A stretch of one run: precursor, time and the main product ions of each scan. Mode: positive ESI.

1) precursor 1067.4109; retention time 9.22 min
(306.897 m/z, 31)
(313.173 m/z, 36)
(374.903 m/z, 24)
(416.848 m/z, 21)
(430.925 m/z, 42)
(447.065 m/z, 22)
(537.391 m/z, 45)
(542.945 m/z, 21)
(551.404 m/z, 23)
(553.298 m/z, 22)
(553.372 m/z, 100)
(553.427 m/z, 26)
(554.366 m/z, 27)
(555.369 m/z, 34)

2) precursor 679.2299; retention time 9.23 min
(226.955 m/z, 66)
(252.874 m/z, 68)
(291.236 m/z, 63)
(297.265 m/z, 70)
(318.115 m/z, 64)
(366.889 m/z, 59)
(517.375 m/z, 59)
(537.463 m/z, 73)
(566.655 m/z, 90)
(630.649 m/z, 73)
(635.677 m/z, 81)
(648.862 m/z, 100)
(655.383 m/z, 64)
(677.393 m/z, 61)

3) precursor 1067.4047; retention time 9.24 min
(158.967 m/z, 33)
(226.807 m/z, 23)
(226.952 m/z, 23)
(338.190 m/z, 28)
(388.320 m/z, 31)
(409.860 m/z, 25)
(537.388 m/z, 45)
(538.450 m/z, 26)
(541.396 m/z, 26)
(551.414 m/z, 34)
(553.364 m/z, 100)
(554.364 m/z, 47)
(554.406 m/z, 34)
(555.397 m/z, 37)

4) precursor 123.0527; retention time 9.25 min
(105.954 m/z, 30)
(106.064 m/z, 100)
(107.006 m/z, 49)
(107.071 m/z, 71)
(108.079 m/z, 55)

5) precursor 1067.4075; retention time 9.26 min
(216.927 m/z, 28)
(226.953 m/z, 42)
(313.177 m/z, 51)
(388.846 m/z, 36)
(456.830 m/z, 28)
(500.890 m/z, 30)
(537.395 m/z, 47)
(538.387 m/z, 28)
(551.417 m/z, 46)
(553.167 m/z, 29)
(553.356 m/z, 100)
(554.372 m/z, 64)
(555.385 m/z, 46)
(578.820 m/z, 27)

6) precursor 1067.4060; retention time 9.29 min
(129.988 m/z, 30)
(158.957 m/z, 26)
(162.165 m/z, 51)
(226.947 m/z, 32)
(313.178 m/z, 30)
(320.384 m/z, 28)
(537.390 m/z, 55)
(553.364 m/z, 100)
(554.287 m/z, 25)
(554.370 m/z, 58)
(554.378 m/z, 64)
(635.461 m/z, 32)
(673.136 m/z, 26)
(699.759 m/z, 26)

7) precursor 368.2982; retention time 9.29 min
(97.101 m/z, 64)
(145.098 m/z, 88)
(207.024 m/z, 54)
(240.836 m/z, 92)
(303.152 m/z, 100)
(324.321 m/z, 88)

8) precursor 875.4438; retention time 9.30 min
(158.963 m/z, 40)
(226.248 m/z, 15)
(226.951 m/z, 17)
(244.840 m/z, 15)
(264.034 m/z, 13)
(311.297 m/z, 13)
(324.834 m/z, 15)
(366.187 m/z, 17)
(424.794 m/z, 14)
(471.292 m/z, 18)
(487.304 m/z, 14)
(525.242 m/z, 17)
(537.393 m/z, 100)
(815.582 m/z, 16)

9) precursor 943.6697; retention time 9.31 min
(106.951 m/z, 42)
(158.961 m/z, 100)
(184.897 m/z, 44)
(362.935 m/z, 44)
(424.991 m/z, 34)
(505.901 m/z, 41)
(542.171 m/z, 53)
(568.658 m/z, 28)
(580.642 m/z, 49)
(627.121 m/z, 42)
(670.784 m/z, 27)
(696.532 m/z, 40)
(774.756 m/z, 36)
(939.581 m/z, 28)

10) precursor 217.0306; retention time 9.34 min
(110.960 m/z, 100)
(135.927 m/z, 40)
(176.056 m/z, 84)

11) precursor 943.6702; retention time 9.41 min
(107.962 m/z, 100)
(146.926 m/z, 42)
(181.943 m/z, 77)
(218.811 m/z, 56)
(294.995 m/z, 59)
(376.941 m/z, 8)
(572.717 m/z, 52)
(597.621 m/z, 98)
(653.662 m/z, 52)
(678.834 m/z, 41)
(716.651 m/z, 66)
(761.638 m/z, 53)
(773.588 m/z, 78)
(782.771 m/z, 41)

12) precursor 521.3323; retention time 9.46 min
(140.911 m/z, 75)
(205.780 m/z, 70)
(234.884 m/z, 88)
(296.826 m/z, 67)
(320.915 m/z, 80)
(321.939 m/z, 75)
(363.822 m/z, 72)
(372.921 m/z, 68)
(378.302 m/z, 88)
(395.887 m/z, 75)
(426.325 m/z, 68)
(473.801 m/z, 72)
(481.487 m/z, 100)
(504.245 m/z, 80)

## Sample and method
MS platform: maXis
Study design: A library of natural product phytochemical standards was analysed by LC-MS/MS to build spectral library entries. Each well holds a pooled mixture of compounds from one library plate row, with no biological comparison.
This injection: material: RIBALININE; run type: standard; extract: methanol; method: Bruker maXis qTOF, C18, positive ESI, data-dependent MS/MS
Title: Pretwick Phytochemical Library (NIH)
MassIVE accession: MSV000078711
